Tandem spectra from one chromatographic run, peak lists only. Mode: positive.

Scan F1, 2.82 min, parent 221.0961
strong (>30%): 118.067 146.062 188.073
medium (5-30%): 70.067 86.098 136.064 136.078 144.083 147.065 170.062 189.077 197.131
weak (<5%): 72.082 98.977 117.072 119.070 132.083 142.067 143.075 145.086 159.094 169.136 205.100

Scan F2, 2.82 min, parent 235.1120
strong (>30%): 70.067 136.064 136.078 146.062 188.074
medium (5-30%): 72.083 84.083 86.098 98.062 107.051 116.073 118.067 120.083 129.104 130.067 132.083 144.083 147.066 155.084 158.063 159.094 169.136 181.100 189.077 197.132 203.085 205.100 229.158

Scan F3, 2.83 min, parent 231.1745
strong (>30%): 70.067 136.064 136.078 146.062 188.074 197.132
medium (5-30%): 72.083 84.083 86.098 98.062 98.977 107.051 116.073 118.067 120.083 129.104 130.067 144.083 147.066 155.084 158.063 159.094 169.136 181.100 189.077 195.116 205.100 229.158

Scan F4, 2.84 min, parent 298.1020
strong (>30%): 70.067 136.064 136.078 261.128
medium (5-30%): 72.083 84.083 86.098 98.062 107.051 110.073 116.073 120.083 129.105 130.067 137.081 149.026 154.076 155.084 188.074 203.085 205.101 229.159 230.117 244.133 262.131
weak (<5%): 71.070 73.049 195.116

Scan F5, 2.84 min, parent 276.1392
strong (>30%): 70.067 136.064 136.078 261.128
medium (5-30%): 72.083 84.083 86.098 98.062 107.051 110.073 116.073 120.083 129.105 130.067 137.081 149.026 155.084 188.074 203.085 205.101 229.158 230.117 233.132 244.133 262.131
weak (<5%): 71.070 84.046 154.076

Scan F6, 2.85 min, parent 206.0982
strong (>30%): 146.062 188.073
medium (5-30%): 70.067 98.977 118.067 144.083 147.065 170.062 189.076
weak (<5%): 72.082 86.098 119.070 136.064 136.078 142.067 143.075 145.086 197.131

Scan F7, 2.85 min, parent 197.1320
strong (>30%): 146.062 188.073
medium (5-30%): 70.067 98.977 118.067 144.083 147.065 170.062 189.076
weak (<5%): 72.082 86.098 136.064 136.078 142.067 143.075 159.094 197.131

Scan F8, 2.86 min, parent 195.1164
strong (>30%): 146.062 188.073
medium (5-30%): 70.067 98.977 118.067 144.083 147.065 170.062 189.077
weak (<5%): 72.082 86.098 132.083 136.064 136.078 142.067 159.094

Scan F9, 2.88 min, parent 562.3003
strong (>30%): 70.067 229.159
medium (5-30%): 72.083 84.083 86.099 97.031 110.074 120.083 129.105 130.068 136.064 136.078 147.079 152.060 188.074 203.106 205.101 227.083 244.134 244.170 245.118 249.065 261.059 331.167 447.142
weak (<5%): 104.055 159.095 183.153

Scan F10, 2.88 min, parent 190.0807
strong (>30%): 146.062 188.073
medium (5-30%): 70.067 86.098 98.977 118.067 144.083 147.065 170.062
weak (<5%): 72.083 130.067 132.083 136.064 136.078 142.067 145.086 159.094

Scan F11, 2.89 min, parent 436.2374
strong (>30%): 70.067 84.083 129.105
medium (5-30%): 72.083 86.099 97.031 110.074 120.083 130.068 136.064 136.078 147.079 188.074 203.085 205.101 215.143 229.159 230.118 244.134 244.170
weak (<5%): 84.046 116.073 149.026 157.079 159.095 203.106 227.083 261.059

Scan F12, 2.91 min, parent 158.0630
strong (>30%): 146.062
medium (5-30%): 70.067 98.977 118.067 144.083 147.065
weak (<5%): 72.082 86.098 101.010 130.067 132.083 136.064 145.086

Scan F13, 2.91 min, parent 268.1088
strong (>30%): 70.067 86.098 136.064 136.078 261.128
medium (5-30%): 72.083 84.046 84.083 98.062 107.051 110.074 116.073 120.083 129.105 130.068 155.084 181.100 188.074 203.085 205.101 229.159 244.133
weak (<5%): 71.070 73.049 146.063 149.026 230.117 262.131

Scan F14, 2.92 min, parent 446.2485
strong (>30%): 70.067 84.083 129.105 229.159 244.134
medium (5-30%): 72.083 84.046 86.099 97.031 110.074 120.083 130.068 136.064 136.078 147.079 149.026 188.074 203.085 203.106 205.101 215.143 230.118 244.170 261.059
weak (<5%): 157.079 159.095 227.083 245.136

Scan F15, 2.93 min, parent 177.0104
strong (>30%): 146.062
medium (5-30%): 70.067 98.977 118.067 144.083 147.065 170.063
weak (<5%): 72.083 86.098 132.083 136.064 136.078 142.067 145.086 159.094

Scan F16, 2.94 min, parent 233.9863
strong (>30%): 70.067 146.063 188.074 197.132
medium (5-30%): 72.083 84.046 84.083 86.098 98.062 107.051 116.073 118.067 120.083 129.105 130.067 132.083 136.064 136.078 144.083 147.066 158.063 159.094 169.136 181.100 189.077 195.116 205.101
weak (<5%): 155.084

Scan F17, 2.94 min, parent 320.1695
strong (>30%): 70.067 84.083 86.098 129.105 136.064 229.159 244.133
medium (5-30%): 72.083 73.049 84.046 91.059 97.031 98.978 110.074 116.073 120.083 130.068 136.078 147.079 149.026 188.074 203.085 205.101 215.143 230.117 244.170 261.059 285.014

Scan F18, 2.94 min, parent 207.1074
strong (>30%): 146.062 188.073
medium (5-30%): 70.067 118.067 144.083 147.065 170.062 189.076
weak (<5%): 72.082 86.098 98.977 136.064 136.078 142.067 143.075 145.086 197.131

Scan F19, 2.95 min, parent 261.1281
strong (>30%): 70.067 86.098 136.064 136.078 261.128
medium (5-30%): 72.083 84.046 84.083 98.062 107.051 110.074 116.073 120.083 129.105 130.067 155.084 175.090 181.100 188.074 203.085 205.101 229.159 233.132 244.133
weak (<5%): 71.070 137.081 149.026 197.132

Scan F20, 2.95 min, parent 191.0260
strong (>30%): 146.062 188.073
medium (5-30%): 70.067 72.082 86.098 98.977 118.067 136.064 144.083 147.065 159.094 170.062 189.076
weak (<5%): 130.067 132.083 136.078 142.067 145.086 160.078 169.136 181.100

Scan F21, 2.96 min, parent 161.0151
strong (>30%): 98.977 146.062
medium (5-30%): 70.067 72.082 86.098 118.067 136.064 144.083 147.065
weak (<5%): 101.010 116.988 130.067 132.083 132.960 136.078 144.050 145.086 158.999 159.094

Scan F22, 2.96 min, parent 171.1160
strong (>30%): 98.977 146.062
medium (5-30%): 70.067 72.082 86.098 118.067 136.064 144.083 147.065 159.094
weak (<5%): 101.010 130.067 132.083 132.960 136.078 142.067 144.050 145.086

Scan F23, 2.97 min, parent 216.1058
strong (>30%): 70.067 146.062 188.073
medium (5-30%): 72.082 86.098 118.067 136.064 136.078 144.083 147.066 170.063 181.100 189.077 197.131
weak (<5%): 84.083 98.062 98.977 116.073 119.070 120.083 129.104 142.067 143.075 145.086 158.062 169.136 195.116 205.100

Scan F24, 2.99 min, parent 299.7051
strong (>30%): 70.067 136.064 136.078
medium (5-30%): 72.083 84.083 86.098 98.062 107.051 110.073 116.073 120.083 129.105 147.079 155.084 195.116 229.159 244.133 261.128
weak (<5%): 71.070 73.049 84.046 98.977 130.067 137.081 149.026 154.076 233.132 262.131

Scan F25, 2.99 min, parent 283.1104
strong (>30%): 70.067 136.064 136.078 261.128
medium (5-30%): 72.083 84.046 84.083 86.098 98.062 107.051 110.074 116.073 120.083 129.105 155.084 229.159 244.133
weak (<5%): 71.070 73.049 98.977 130.067 137.081 147.079 149.026 154.076 195.116 233.132 262.131

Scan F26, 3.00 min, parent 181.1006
strong (>30%): 70.067 98.977 116.988 146.062
medium (5-30%): 72.083 84.083 86.098 98.062 101.010 116.073 118.067 119.021 120.083 129.104 130.067 132.083 132.960 136.064 136.078 144.083 147.066 155.084 159.094 169.136 170.063 181.100
weak (<5%): 84.046 149.026

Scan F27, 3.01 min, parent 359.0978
strong (>30%): 70.067 86.099 110.074 244.134
medium (5-30%): 72.083 73.049 84.046 84.083 91.060 98.978 115.089 116.073 120.083 129.105 136.064 136.078 147.079 149.026 215.143 229.159 244.170 266.130 285.015
weak (<5%): 130.052 203.106 227.107 245.136 317.086

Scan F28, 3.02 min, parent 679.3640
strong (>30%): 70.067 244.134
medium (5-30%): 72.083 84.046 84.083 86.099 97.031 101.073 104.055 110.074 120.083 129.105 136.064 136.078 147.079 152.060 183.153 203.106 227.107 229.159 244.170 245.118 249.066 264.137 266.130 283.110 298.123 436.239

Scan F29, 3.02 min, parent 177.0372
strong (>30%): 70.067 98.977 116.988 146.062
medium (5-30%): 72.082 84.083 86.098 98.062 101.010 116.073 118.067 119.021 120.083 129.104 130.067 132.960 134.999 136.064 136.078 144.083 147.065 149.025 150.971 155.084 158.062 163.020 169.136 170.062

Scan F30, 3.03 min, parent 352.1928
strong (>30%): 70.067 86.099 110.074 129.105 229.159 244.133
medium (5-30%): 72.083 73.049 84.046 84.083 91.059 98.978 115.089 116.073 120.083 136.064 136.078 147.079 149.026 203.106 215.143 227.107 244.170 245.136 285.014 317.086
weak (<5%): 147.115 266.129

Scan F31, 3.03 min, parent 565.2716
strong (>30%): 70.067 229.159
medium (5-30%): 72.083 84.083 86.099 104.055 110.074 120.083 129.105 136.064 136.078 147.079 185.096 203.106 244.134 244.170 245.118 331.167
weak (<5%): 71.070 84.047 97.031 101.073 115.089 183.153 215.143 227.107 230.118 230.162

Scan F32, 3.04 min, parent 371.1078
strong (>30%): 70.067 86.099 110.074 244.134
medium (5-30%): 72.083 73.049 84.046 84.083 91.060 115.089 116.073 120.083 129.105 136.064 136.078 147.079 149.026 203.106 215.143 229.159 244.170 285.015 317.087
weak (<5%): 98.978 130.052 227.107 245.137 355.076

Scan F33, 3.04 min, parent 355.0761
strong (>30%): 70.067 86.099 244.134
medium (5-30%): 72.083 73.049 84.046 84.083 91.059 98.978 110.074 115.089 116.073 120.083 129.105 136.064 136.078 147.079 149.026 215.143 229.159 244.170 285.015
weak (<5%): 71.070 130.052 203.106 227.107 245.136 317.086

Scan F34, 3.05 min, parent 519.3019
strong (>30%): 70.067 229.159
medium (5-30%): 72.083 84.083 86.099 97.031 110.074 120.083 129.105 136.064 136.078 147.079 185.096 203.106 230.163 244.134 244.170 245.118 331.167
weak (<5%): 71.070 84.046 104.055 115.089 147.116 152.060 183.153 215.143 230.118

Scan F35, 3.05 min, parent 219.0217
strong (>30%): 70.067 86.098 136.078 146.062 197.132
medium (5-30%): 72.083 84.046 84.083 98.062 98.977 107.051 110.073 116.073 118.067 120.083 124.114 129.104 132.960 136.064 144.083 145.000 155.084 158.063 169.136 181.100 188.074 195.116 198.135

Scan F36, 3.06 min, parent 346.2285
strong (>30%): 70.067 84.083 86.098 129.105 136.064 229.159 244.133
medium (5-30%): 61.012 72.083 73.049 84.046 91.059 98.978 102.094 110.074 115.089 116.073 120.083 136.078 147.079 149.026 215.143 244.169 249.164 285.014 317.086 331.167
weak (<5%): 203.106

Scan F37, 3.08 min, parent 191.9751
strong (>30%): 70.067 86.098 98.977 136.064 136.078 181.100
medium (5-30%): 72.083 84.046 84.083 98.062 107.051 116.073 116.988 118.067 119.021 120.083 129.104 130.067 132.960 144.083 145.000 146.062 155.084 158.063 169.136 171.115 188.074
weak (<5%): 124.114

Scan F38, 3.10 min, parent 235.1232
strong (>30%): 70.067 86.098 136.064 136.078
medium (5-30%): 71.070 72.083 84.046 84.083 98.062 107.051 110.073 116.073 120.083 129.105 155.084 158.063 169.136 181.100 195.116 197.132 198.135 229.158
weak (<5%): 98.977 124.114 130.067 137.081 154.076 233.132

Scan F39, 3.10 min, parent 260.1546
strong (>30%): 70.067 86.098 136.064 136.078
medium (5-30%): 72.083 84.046 84.083 98.062 107.051 110.073 116.073 120.083 129.105 155.084 181.100 229.158 233.132 244.133
weak (<5%): 71.070 125.073 130.067 137.081 147.047 147.079 149.026 154.076 197.132 249.164

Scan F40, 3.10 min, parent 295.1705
strong (>30%): 70.067 136.064 136.078 261.127
medium (5-30%): 72.083 84.083 86.098 98.062 107.051 110.073 116.073 120.083 129.105 154.076 155.084 229.158 233.132 244.133 262.131
weak (<5%): 71.070 73.049 84.046 98.977 113.073 137.081 147.046 147.079 149.026

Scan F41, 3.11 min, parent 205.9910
strong (>30%): 70.067 86.098 136.064 136.078 181.100 197.132
medium (5-30%): 72.083 84.046 84.083 98.062 98.977 107.051 116.073 116.988 118.067 120.083 129.104 130.067 132.960 144.083 145.000 146.062 155.084 158.063 169.136 188.074 195.116 198.135

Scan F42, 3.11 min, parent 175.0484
strong (>30%): 70.067 86.098 98.977 116.988 136.078
medium (5-30%): 72.083 84.046 84.083 98.062 101.010 116.073 118.067 119.021 120.083 129.104 130.067 132.960 134.999 136.064 144.083 145.000 146.062 150.971 155.084 158.062 163.021 169.136 171.115

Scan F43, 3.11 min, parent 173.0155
strong (>30%): 70.067 86.098 98.977 116.988 136.064
medium (5-30%): 72.083 84.046 84.083 98.062 116.073 118.067 119.021 120.083 129.104 130.067 132.960 134.999 136.078 144.083 145.000 146.062 149.026 150.971 155.084 158.062 169.136 171.115
weak (<5%): 163.021

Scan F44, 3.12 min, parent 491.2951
strong (>30%): 70.067 244.134
medium (5-30%): 72.083 84.083 86.099 110.074 129.105 130.052 136.064 136.078 147.079 185.096 203.106 229.159 244.170 331.167
weak (<5%): 71.070 84.046 101.073 104.055 115.089 116.073 120.083 183.153 227.107 230.163 245.117 245.136

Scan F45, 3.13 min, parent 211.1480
strong (>30%): 70.067 86.098 136.064 136.078 197.132
medium (5-30%): 72.083 84.046 84.083 98.062 98.977 107.051 116.073 116.988 120.083 129.104 132.960 146.062 155.084 158.063 169.136 181.100 188.074 195.116 198.135
weak (<5%): 110.073 124.114 141.105 144.083

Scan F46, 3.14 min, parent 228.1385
strong (>30%): 70.067 136.078 197.132
medium (5-30%): 72.083 84.046 84.083 86.098 98.062 98.977 107.051 116.073 120.083 124.114 129.105 136.064 155.084 158.063 169.136 181.100 195.116
weak (<5%): 71.070 100.078 110.073 130.067 141.141 146.062 154.076 198.135

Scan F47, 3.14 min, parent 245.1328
strong (>30%): 70.067 86.098 136.064 136.078
medium (5-30%): 72.083 84.046 84.083 98.062 107.051 110.073 116.073 120.083 129.105 137.081 155.084 158.063 181.100 229.158 233.132
weak (<5%): 71.070 98.977 130.067 141.105 147.047 149.026 154.076 197.132 216.106

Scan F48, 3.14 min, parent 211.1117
strong (>30%): 70.067 86.098 136.064 136.078 181.100 197.132
medium (5-30%): 72.083 84.046 84.083 98.062 98.977 107.051 116.073 116.988 120.083 129.104 132.960 141.104 146.062 155.084 158.063 169.136 188.074 195.116 198.135
weak (<5%): 110.073 124.114 144.083

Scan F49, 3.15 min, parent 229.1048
strong (>30%): 70.067 86.098 136.064 136.078 197.132
medium (5-30%): 72.083 84.046 84.083 98.062 98.977 107.051 110.073 116.073 120.083 124.114 129.104 155.084 158.063 169.136 181.100 195.116 198.135
weak (<5%): 71.070 100.078 130.067 137.081 141.141 154.076

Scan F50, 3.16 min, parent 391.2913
strong (>30%): 70.067 86.099 110.074 229.159 244.133
medium (5-30%): 72.083 73.049 84.046 84.083 91.060 116.073 120.083 129.105 136.064 136.078 147.079 203.106 215.143 244.170 249.164 285.015 317.086 331.167
weak (<5%): 104.055 115.089 130.052 149.026 227.107

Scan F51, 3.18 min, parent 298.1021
strong (>30%): 70.067 86.098 136.064 136.078 261.128
medium (5-30%): 71.070 72.083 84.046 84.083 98.062 107.051 110.073 116.073 120.083 129.105 137.081 154.076 155.084 229.158 233.132 244.133 262.131
weak (<5%): 98.977 113.073 130.067 147.047 149.026 249.164

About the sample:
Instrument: Q Exactive
Preparation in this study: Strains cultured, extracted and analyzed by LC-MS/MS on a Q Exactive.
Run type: pooled QC
Project: Tiny Earth JGI strains Batch 1
Accession: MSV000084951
